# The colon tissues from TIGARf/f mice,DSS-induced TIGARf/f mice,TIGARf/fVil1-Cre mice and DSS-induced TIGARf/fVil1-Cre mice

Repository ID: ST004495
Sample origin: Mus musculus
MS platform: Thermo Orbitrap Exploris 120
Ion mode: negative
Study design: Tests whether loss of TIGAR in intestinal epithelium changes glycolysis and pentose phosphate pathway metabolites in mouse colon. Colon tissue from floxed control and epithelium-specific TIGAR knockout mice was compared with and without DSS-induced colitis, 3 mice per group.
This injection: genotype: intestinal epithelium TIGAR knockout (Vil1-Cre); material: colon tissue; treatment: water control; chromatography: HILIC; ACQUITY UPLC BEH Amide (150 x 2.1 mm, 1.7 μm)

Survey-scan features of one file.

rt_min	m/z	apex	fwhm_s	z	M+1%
1.19	407.1863	1.4e5	9	-	-
1.20	311.2592	7.5e5	2	1	20
1.20	259.0724	2.2e5	2	-	-
1.20	154.0510	1.9e5	1	-	-
1.20	389.1926	1.3e5	2	-	-
1.21	115.0401	7.6e5	2	-	-
1.21	489.2125	6.4e5	4	-	-
1.21	295.1892	3.9e5	2	-	-
1.21	379.2461	3.3e5	3	1	19
1.21	340.2020	3.2e5	14	-	-
1.21	333.0075	2.3e5	1	-	-
1.21	735.3045	1.9e5	2	-	-
1.21	299.0265	1.6e5	2	-	-
1.21	289.1809	1.6e5	2	-	-
1.21	331.1892	1.4e5	1	-	-
1.21	80.9652	1.4e5	2	-	-
1.22	249.1860	8.9e5	1	1	18
1.22	387.0257	3.9e5	9	-	-
1.22	519.3692	3.2e5	2	1	34
1.22	217.0171	2.8e5	2	-	-
1.22	429.1914	2.4e5	1	-	-
1.22	369.2755	1.9e5	2	-	-
1.22	454.2920	1.9e5	2	-	-
1.22	469.0289	1.6e5	8	-	-
1.22	379.2962	1.4e5	9	-	-
1.22	305.1736	5.5e5	2	1	17
1.22	285.0994	2.2e5	2	-	-
1.23	481.2990	3.5e5	2	1	29
1.23	439.3177	2.3e5	14	1	29
1.23	204.9812	1.6e5	2	-	-
1.23	201.0669	9.1e5	2	1	10
1.23	341.1789	1.5e5	4	-	-
1.23	374.1717	1.4e5	1	-	-
1.24	363.1759	5.8e5	1	1	17
1.24	284.1480	3.0e5	1	-	-
1.24	537.2890	1.4e5	2	-	-
1.24	283.2280	2.5e5	2	-	-
1.24	264.1581	2.2e5	1	-	-
1.24	527.1826	1.6e5	1	-	-
1.24	297.1469	1.6e5	1	-	-
1.24	247.1704	1.4e5	2	-	-
1.25	445.1860	5.3e5	3	1	29
1.25	84.9512	4.5e5	2	-	-
1.25	483.3141	2.6e5	2	-	-
1.25	215.0462	1.4e5	2	-	-
1.25	317.1904	5.1e5	2	1	17
1.25	290.1795	2.9e5	2	-	-
1.25	341.3055	1.8e5	3	-	-
1.25	227.0310	1.8e5	3	-	-
1.25	221.0488	1.6e5	1	-	-
1.26	197.1547	1.0e6	2	1	12
1.26	405.2256	3.4e5	1	1	31
1.26	347.2585	2.8e5	2	1	25
1.26	279.1579	2.0e5	2	-	-
1.26	345.2041	5.7e5	2	1	21
1.26	305.2123	5.6e5	2	1	20
1.26	351.2148	4.4e5	2	1	20
1.26	160.0406	3.9e5	2	-	-
1.26	149.0609	3.0e5	5	-	-
1.26	427.2075	2.0e5	1	-	-
1.26	312.1719	1.9e5	14	-	-
1.26	408.2005	1.3e5	1	-	-
1.27	279.1965	1.0e6	1	1	22
1.27	315.2541	3.5e5	2	-	-
1.27	396.2666	2.6e5	2	-	-
1.27	207.0121	2.5e5	2	-	-
1.27	299.1326	1.6e5	2	-	-
1.27	401.8983	1.6e5	9	-	-
1.27	211.1703	1.6e5	2	-	-
1.27	361.2001	1.5e5	1	-	-
1.27	397.2565	1.4e5	2	-	-
1.27	267.1578	4.8e5	2	1	14
1.27	533.3847	1.5e5	2	-	-
1.27	299.1628	1.1e6	1	1	18
1.27	178.9954	6.4e5	2	-	-
1.27	362.1579	4.3e5	1	1	23
1.27	315.1369	4.0e5	1	1	17
1.27	397.1395	3.3e5	1	1	21
1.27	151.9846	3.1e5	2	-	-
1.27	463.1685	1.7e5	1	-	-
1.27	523.1901	1.6e5	1	-	-
1.28	225.1108	6.6e5	2	1	11
1.28	577.3513	2.2e5	1	-	-
1.28	303.1747	1.5e5	1	-	-
1.28	342.1682	1.4e5	1	-	-
1.28	217.0617	1.6e5	3	-	-
1.28	301.1295	1.4e5	2	-	-
1.28	434.2942	1.3e5	2	-	-
1.29	198.9042	3.8e5	12	-	-
1.29	223.1704	3.3e5	1	-	-
1.29	100.0040	1.6e5	4	-	-
1.29	305.0231	7.0e5	9	1	11
1.29	362.1715	6.8e5	2	1	20
1.29	313.2749	4.8e5	3	1	28
1.29	223.0200	4.7e5	9	-	-
1.29	227.0938	2.9e5	5	-	-
1.29	267.1238	2.2e5	4	-	-
1.29	308.1902	1.9e5	2	-	-
1.29	323.2591	1.7e5	3	-	-
1.30	178.0510	5.7e5	7	1	11
